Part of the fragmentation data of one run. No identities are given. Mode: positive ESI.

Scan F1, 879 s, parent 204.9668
MZ  intensity
114.9714  1847
132.9822  1057
145.1019  367
154.9906  300
163.9401  296
176.9717  1688
184.2329  268
194.9827  1152
202.0777  10000
203.0842  2014

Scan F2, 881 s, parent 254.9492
MZ  intensity
121.9663  883
123.9645  728
128.8650  751
187.9023  945
195.1016  533
195.1382  901
202.0777  10000
203.0849  2297
213.9226  1505
231.8909  1565

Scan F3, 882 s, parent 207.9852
MZ  intensity
84.9597  393
143.9971  428
174.9848  848
179.1355  262
184.9092  309
184.9693  10000
191.0396  242
202.0777  7798
203.0839  1493
207.9851  1726

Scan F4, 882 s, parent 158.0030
MZ  intensity
97.0075  1113
106.9919  1713
114.9715  307
125.0025  10000
130.0079  320
148.0185  1039
158.0029  968

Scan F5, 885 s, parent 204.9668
MZ  intensity
83.0414  275
114.9716  1470
132.9821  548
145.1019  306
159.1172  291
163.1123  403
176.9718  1515
194.9824  887
202.0777  10000
203.0821  1813

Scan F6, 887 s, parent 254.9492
MZ  intensity
121.9662  680
123.9643  1265
128.8648  820
187.9019  1147
195.1384  696
202.0777  10000
203.0856  2467
213.9226  1418
231.8911  1663
236.9395  588

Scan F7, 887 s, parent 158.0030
MZ  intensity
97.0075  1243
106.9919  1816
114.9715  276
125.0025  10000
130.0080  265
148.0186  790
158.0028  922

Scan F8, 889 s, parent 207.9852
MZ  intensity
89.0602  284
131.9299  312
174.1195  265
174.9848  388
184.9692  10000
202.0777  9160
203.0710  304
203.0838  1772
207.9848  1836

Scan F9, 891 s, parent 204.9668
MZ  intensity
71.9480  213
114.9714  1072
132.9821  291
135.0804  262
176.9722  592
177.0907  245
194.9828  388
202.0777  10000
203.0853  2043

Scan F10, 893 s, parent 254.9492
MZ  intensity
121.9660  521
123.9645  398
169.9325  346
187.9021  563
202.0777  10000
203.0844  2448
213.9224  986
231.8919  1479
231.9340  283
254.9493  418

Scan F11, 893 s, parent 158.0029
MZ  intensity
97.0076  1187
106.9919  1599
114.9715  303
125.0025  10000
148.0184  672
158.0028  866

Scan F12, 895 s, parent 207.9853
MZ  intensity
84.9597  251
174.9853  565
184.9693  6211
202.0777  10000
203.0856  2307
207.9853  855

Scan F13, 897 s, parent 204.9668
MZ  intensity
114.9718  566
145.1014  316
159.1169  267
163.1120  246
176.9720  253
187.1483  202
194.9826  209
202.0777  10000
203.0846  2048

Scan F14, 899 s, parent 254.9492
MZ  intensity
121.9661  555
123.0804  259
123.9644  337
128.8645  370
187.9019  697
202.0777  10000
203.0848  1931
213.9223  1241
231.8916  1060
231.9328  399

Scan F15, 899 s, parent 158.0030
MZ  intensity
97.0076  1226
106.9919  1897
125.0025  10000
148.0186  533
158.0029  1010

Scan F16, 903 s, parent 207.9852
MZ  intensity
56.9107  223
77.9336  225
112.1065  264
122.9851  244
140.0509  253
174.9850  535
184.9693  7979
202.0777  10000
203.0843  1848
207.9855  1095

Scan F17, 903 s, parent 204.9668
MZ  intensity
98.0664  202
114.9716  522
145.1013  208
176.9721  594
194.9823  328
202.0777  10000
203.0858  2183

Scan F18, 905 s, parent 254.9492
MZ  intensity
56.0289  256
121.9662  502
123.9644  304
169.9334  273
187.9017  362
195.1375  360
202.0777  10000
203.0854  2059
213.9223  1047
231.8914  842

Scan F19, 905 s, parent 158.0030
MZ  intensity
97.0076  1260
106.9919  1990
114.9716  289
125.0025  10000
130.0080  201
148.0186  511
158.0029  831

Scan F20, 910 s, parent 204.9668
MZ  intensity
114.9716  509
119.0528  330
145.1019  356
159.1164  415
163.1125  328
186.9569  323
194.9830  285
202.0777  10000
203.0851  1859

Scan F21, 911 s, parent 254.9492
MZ  intensity
121.9660  541
123.9643  597
169.9329  327
187.9018  814
195.1376  567
202.0777  10000
203.0846  2227
213.9229  1220
231.8920  1368
231.9327  435

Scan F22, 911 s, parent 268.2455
MZ  intensity
73.0469  333
75.0263  213
91.0573  526
93.0367  520
105.0730  224
136.0612  224
202.0777  10000
203.0845  1788
221.9047  226
245.2301  1129

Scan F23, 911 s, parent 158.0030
MZ  intensity
97.0075  1203
106.9919  1852
114.9715  277
125.0025  10000
148.0186  451
158.0029  762

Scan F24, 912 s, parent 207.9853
MZ  intensity
174.9854  511
184.9693  4961
202.0777  10000
203.0854  2200
207.9853  674

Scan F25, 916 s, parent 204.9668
MZ  intensity
53.0654  237
94.8951  227
114.9719  237
159.1166  403
163.1120  365
176.9725  280
202.0777  10000
203.0848  2241

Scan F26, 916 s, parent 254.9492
MZ  intensity
121.9663  504
123.9644  634
128.8646  342
149.0965  344
187.9017  856
195.1380  447
202.0777  10000
203.0846  2313
213.9229  1034
231.8912  1292

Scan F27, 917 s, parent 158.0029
MZ  intensity
97.0076  1222
106.9919  1973
114.9715  217
125.0025  10000
148.0185  465
158.0029  804

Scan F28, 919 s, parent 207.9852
MZ  intensity
60.0113  208
73.8915  209
93.0608  232
98.9198  210
124.9701  215
174.9849  653
184.9691  6157
202.0777  10000
203.0850  2213
207.9853  913

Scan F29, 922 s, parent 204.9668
MZ  intensity
52.0785  251
101.9618  246
114.9716  414
159.1164  299
176.9713  288
187.1119  381
202.0777  10000
203.0840  2328

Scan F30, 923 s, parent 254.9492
MZ  intensity
111.9764  338
121.9660  567
123.9643  619
128.8648  390
195.1376  489
202.0777  10000
203.0855  2246
213.9233  829
231.8915  1204
236.9383  414

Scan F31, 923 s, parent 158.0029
MZ  intensity
97.0075  1187
106.9919  1986
114.9715  255
125.0025  10000
148.0185  403
158.0029  880

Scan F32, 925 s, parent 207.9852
MZ  intensity
74.1049  245
84.9599  262
174.9855  719
184.9693  6216
202.0777  10000
202.9798  262
203.0850  2573
207.9857  830

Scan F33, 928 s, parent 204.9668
MZ  intensity
79.9880  227
114.9713  377
135.0797  228
159.1170  219
163.1125  231
176.9719  356
187.1118  258
202.0777  10000
203.0844  2208
204.9675  220

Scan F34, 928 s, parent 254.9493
MZ  intensity
121.9663  740
123.9645  619
128.8646  364
187.9021  807
195.1021  464
202.0777  10000
203.0849  1935
213.9224  1422
231.8910  1139
231.9332  384

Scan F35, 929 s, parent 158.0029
MZ  intensity
97.0076  1114
106.9919  1843
114.9714  216
125.0025  10000
148.0185  372
158.0028  707

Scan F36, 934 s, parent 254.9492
MZ  intensity
121.9663  284
128.8653  249
187.9025  515
202.0777  10000
203.0846  1908
208.8760  279
213.9230  598
231.8915  1001
231.9340  282
237.1133  228

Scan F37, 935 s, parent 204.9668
MZ  intensity
112.0091  223
163.0750  265
202.0777  10000
203.0843  1912

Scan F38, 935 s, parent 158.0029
MZ  intensity
97.0076  1266
106.9919  1768
125.0025  10000
148.0185  357
158.0028  842

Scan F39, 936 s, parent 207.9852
MZ  intensity
59.9090  217
97.0750  248
163.0163  219
174.9850  471
184.9693  5586
202.0777  10000
203.0842  2133
207.9856  857

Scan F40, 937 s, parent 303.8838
MZ  intensity
72.8843  209
74.0338  204
186.7924  238
193.0040  231
202.0777  10000
203.0834  1792
207.2256  213
208.8829  1298
226.8935  1860
280.8672  1324

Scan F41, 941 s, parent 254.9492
MZ  intensity
121.9660  485
123.9644  526
128.8648  432
187.9020  1023
195.1384  387
202.0777  10000
203.0853  2255
213.9229  860
231.8918  1023
231.9332  364

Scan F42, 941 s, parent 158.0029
MZ  intensity
97.0076  1387
106.9919  1956
125.0025  10000
148.0185  290
158.0029  880

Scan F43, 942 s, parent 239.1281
MZ  intensity
89.0598  297
123.0805  325
145.0787  273
161.0964  280
179.1065  433
193.1223  276
202.0777  10000
203.0857  1669
215.9190  298
239.1275  1775

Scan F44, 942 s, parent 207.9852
MZ  intensity
102.9930  254
117.1291  241
174.9855  611
184.9695  7700
202.0777  10000
203.0851  2051
207.9851  883

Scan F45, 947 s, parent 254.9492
MZ  intensity
121.9662  890
123.9642  434
187.9018  735
195.1017  402
195.1385  564
202.0777  10000
203.0841  2803
213.9228  1038
231.8917  1406
231.9337  710

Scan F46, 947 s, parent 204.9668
MZ  intensity
132.9822  219
187.1113  208
202.0777  10000
203.0845  2023

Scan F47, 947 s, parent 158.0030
MZ  intensity
97.0075  1066
106.9919  1635
125.0025  10000
148.0186  320
158.0028  747

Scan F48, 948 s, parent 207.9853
MZ  intensity
61.9854  226
143.9969  246
174.9851  357
184.9693  5093
202.0777  10000
203.0854  2427
207.9856  854

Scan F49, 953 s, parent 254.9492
MZ  intensity
121.9660  626
123.0807  329
123.9644  308
187.9017  542
195.1381  548
202.0777  10000
203.0849  1903
213.9228  705
231.8913  1578
231.9319  280

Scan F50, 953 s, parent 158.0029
MZ  intensity
97.0076  1218
106.9919  1851
125.0025  10000
148.0186  314
152.9975  206
158.0029  941

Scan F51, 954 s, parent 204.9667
MZ  intensity
102.9510  240
115.0460  333
135.8581  237
145.1014  396
163.1116  264
172.9596  289
176.9715  388
202.0777  10000
203.0843  2101

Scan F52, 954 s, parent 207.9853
MZ  intensity
108.8784  289
113.9900  311
173.9598  260
174.9853  835
184.8820  256
184.9693  7710
199.1540  287
202.0777  10000
203.0844  2255
207.9852  923

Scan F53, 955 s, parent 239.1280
MZ  intensity
89.0596  367
109.1012  313
115.1392  272
123.0807  302
161.0970  274
202.0777  10000
203.0843  2225
215.9198  562
221.1169  320
239.1279  1544

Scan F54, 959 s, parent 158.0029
MZ  intensity
97.0076  1349
106.9919  1781
125.0025  10000
148.0189  374
158.0029  969

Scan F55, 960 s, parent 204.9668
MZ  intensity
55.0022  292
68.9293  297
76.1029  390
89.9420  349
140.1696  339
145.0652  413
159.1174  519
202.0777  10000
203.0847  1903

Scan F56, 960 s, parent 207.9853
MZ  intensity
57.0027  400
86.8704  320
151.1789  326
153.1872  456
174.9853  706
184.9693  9097
202.0777  10000
203.0843  1914
207.9854  1328

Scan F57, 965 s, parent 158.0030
MZ  intensity
97.0076  1252
106.9919  1921
125.0025  10000
148.0186  358
158.0028  782

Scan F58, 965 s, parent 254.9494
MZ  intensity
121.9664  420
123.9647  365
187.9019  735
195.1383  308
202.0777  10000
203.0852  2250
208.8761  308
213.9228  832
231.8913  1000
231.9333  290

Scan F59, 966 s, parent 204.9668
MZ  intensity
64.0875  228
69.0548  228
84.9598  241
89.9541  271
130.1286  239
177.0914  232
190.9083  208
202.0777  10000
203.0849  2703

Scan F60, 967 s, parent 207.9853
MZ  intensity
174.9851  474
184.9693  5801
202.0777  10000
203.0852  2076
207.9850  547

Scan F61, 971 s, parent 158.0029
MZ  intensity
97.0076  1249
106.9919  1954
125.0025  10000
148.0183  378
158.0029  893

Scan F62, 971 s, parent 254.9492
MZ  intensity
121.9663  649
123.9645  470
153.1401  272
187.9022  606
195.1378  267
202.0777  10000
203.0851  2302
213.9228  695
231.8913  1359
231.9321  316

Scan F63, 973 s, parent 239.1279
MZ  intensity
89.0596  328
97.0653  248
107.0855  360
179.1071  386
189.2209  246
202.0777  10000
203.0841  1851
215.9195  365
221.1171  293
239.1277  1199

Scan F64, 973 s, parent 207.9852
MZ  intensity
50.9557  219
52.9741  237
174.9850  554
184.9693  6836
202.0777  10000
203.0852  1901
207.9852  767

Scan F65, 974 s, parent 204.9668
MZ  intensity
50.0388  246
64.0059  209
114.9714  255
124.8360  211
145.1013  325
149.1423  207
187.1115  295
202.0777  10000
203.0848  2335

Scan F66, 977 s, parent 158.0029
MZ  intensity
97.0075  1131
106.9919  1763
125.0025  10000
148.0185  292
158.0028  862

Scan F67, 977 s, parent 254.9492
MZ  intensity
69.0698  356
121.9660  827
123.9643  512
187.9016  993
191.1072  394
195.1380  473
202.0777  10000
203.0845  2000
213.9232  831
231.8911  1360

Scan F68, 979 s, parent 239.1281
MZ  intensity
123.0805  449
151.0238  300
161.0974  302
169.0362  360
189.1862  297
202.0777  10000
203.0845  2325
215.9180  509
221.1173  413
239.1277  1600

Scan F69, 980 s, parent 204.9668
MZ  intensity
126.1370  258
202.0777  10000
203.0854  2944

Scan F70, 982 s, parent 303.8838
MZ  intensity
70.0301  234
202.0777  10000
203.0836  2465
208.8832  914
226.8936  1642
280.8672  1071

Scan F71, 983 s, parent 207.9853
MZ  intensity
153.0407  234
153.0498  256
174.9851  484
184.9693  5078
202.0777  10000
203.0845  2194
207.9853  920

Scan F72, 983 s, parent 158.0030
MZ  intensity
97.0076  1416
106.9919  1918
125.0025  10000
148.0185  371
158.0029  908

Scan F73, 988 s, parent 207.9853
MZ  intensity
54.0334  220
55.9298  234
62.9371  213
131.9046  235
174.9848  582
184.9693  6201
202.0777  10000
203.0842  2179
207.9854  778

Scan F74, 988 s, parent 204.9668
MZ  intensity
68.0045  237
98.8674  221
108.0036  291
145.1010  278
159.1169  287
202.0777  10000
203.0845  2150

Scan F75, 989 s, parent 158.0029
MZ  intensity
97.0076  1239
106.9919  1823
125.0025  10000
148.0188  294
158.0029  886

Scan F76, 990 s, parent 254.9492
MZ  intensity
111.0438  396
121.9663  573
123.9644  413
128.8647  397
187.9020  920
202.0777  10000
203.0854  2474
213.9229  1288
231.8914  1087
231.9335  545

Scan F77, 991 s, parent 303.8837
MZ  intensity
85.0807  340
100.0065  349
148.0925  386
202.0777  10000
203.0837  1986
208.8830  2043
226.8941  1888
255.0491  306
280.8673  2009

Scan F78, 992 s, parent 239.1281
MZ  intensity
84.0411  388
117.8578  385
123.0805  977
169.0345  391
171.9301  472
202.0777  10000
203.0857  1945
215.9197  754
221.1172  578
239.1281  2725

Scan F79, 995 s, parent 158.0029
MZ  intensity
97.0076  1224
106.9919  1877
125.0025  10000
148.0183  305
158.0029  854

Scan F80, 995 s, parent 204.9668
MZ  intensity
95.9168  347
159.1174  501
163.1117  321
202.0777  10000
203.0847  2488

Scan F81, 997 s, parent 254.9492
MZ  intensity
121.9661  753
123.9646  668
187.9020  804
195.1017  414
195.1384  621
202.0777  10000
203.0848  2225
208.8759  399
213.9232  946
231.8914  1039

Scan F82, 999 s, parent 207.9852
MZ  intensity
52.9129  221
129.9167  242
174.9854  748
184.9693  7217
202.0777  10000
203.0852  2174
207.9853  987

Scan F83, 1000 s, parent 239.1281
MZ  intensity
83.0856  399
89.0598  357
137.0961  286
149.0441  325
179.1067  311
181.0864  428
202.0777  10000
203.0844  2507
215.9191  384
239.1276  1831

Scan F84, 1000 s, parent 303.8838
MZ  intensity
146.9861  317
162.9781  293
179.1297  242
202.0777  10000
203.0859  2229
208.8833  1205
226.8934  1849
280.8680  1301

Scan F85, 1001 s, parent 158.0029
MZ  intensity
97.0076  1278
106.9919  1943
125.0025  10000
148.0185  294
158.0029  873

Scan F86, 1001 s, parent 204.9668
MZ  intensity
47.9197  266
159.1164  442
163.1120  475
202.0777  10000
203.0856  1719

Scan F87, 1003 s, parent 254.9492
MZ  intensity
107.0854  217
111.0441  212
121.1013  273
121.9663  348
123.9645  607
187.9022  564
202.0777  10000
203.0852  2174
213.9228  1035
231.8915  941

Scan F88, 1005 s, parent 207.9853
MZ  intensity
173.8987  228
174.9855  271
184.9693  5493
202.0777  10000
203.0855  2435
207.9851  829

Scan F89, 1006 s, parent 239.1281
MZ  intensity
89.0597  250
123.0802  266
133.1009  218
171.9295  223
179.1070  445
202.0777  10000
203.0856  2240
215.9193  320
221.1169  394
239.1276  1530

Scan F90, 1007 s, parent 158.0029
MZ  intensity
97.0076  1298
106.9919  2063
125.0025  10000
148.0185  340
158.0028  938

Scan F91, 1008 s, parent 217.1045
MZ  intensity
50.9983  246
80.9481  289
103.9439  289
139.1573  273
173.0807  396
189.1283  334
202.0777  10000
203.0849  2817
217.1052  5317

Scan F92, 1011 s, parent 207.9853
MZ  intensity
72.0223  262
160.1565  267
168.1710  258
174.9854  817
180.8168  295
184.9693  6558
202.0777  10000
202.9796  375
203.0855  2551
207.9852  695

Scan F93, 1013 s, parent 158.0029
MZ  intensity
97.0075  1320
106.9918  1725
125.0024  10000
148.0185  252
158.0028  939

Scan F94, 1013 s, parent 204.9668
MZ  intensity
46.9473  237
58.0815  216
62.9725  256
152.1452  280
202.0777  10000
203.0847  2207

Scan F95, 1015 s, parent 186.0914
MZ  intensity
61.9914  578
109.0658  494
116.9534  489
117.9799  598
118.0903  617
163.9404  709
172.8685  543
181.9508  966
186.0915  10000

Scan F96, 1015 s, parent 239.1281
MZ  intensity
60.9622  274
99.0558  270
177.9538  295
179.1070  397
202.0777  10000
203.0848  2026
204.9530  256
215.9184  365
221.1163  299
239.1279  1886

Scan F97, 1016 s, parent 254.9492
MZ  intensity
121.9662  498
123.9646  453
128.8651  356
169.9329  370
187.9020  352
202.0777  10000
203.0855  2396
213.9223  1378
231.8915  1577
231.9334  583

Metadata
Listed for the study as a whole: Synechococcus, environmental samples
MS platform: Orbitrap Exploris 480
Study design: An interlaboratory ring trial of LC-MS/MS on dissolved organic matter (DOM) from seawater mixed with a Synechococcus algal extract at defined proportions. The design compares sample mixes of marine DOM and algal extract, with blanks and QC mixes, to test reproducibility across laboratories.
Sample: material: algal extract only; method: Pos mode, MS2, Orbitrap Exploris 480, C18
Title: DOM Interlab Ring Trial LCMS - Lab 26
Keywords: LCMS, DOM, Algal, Interlab
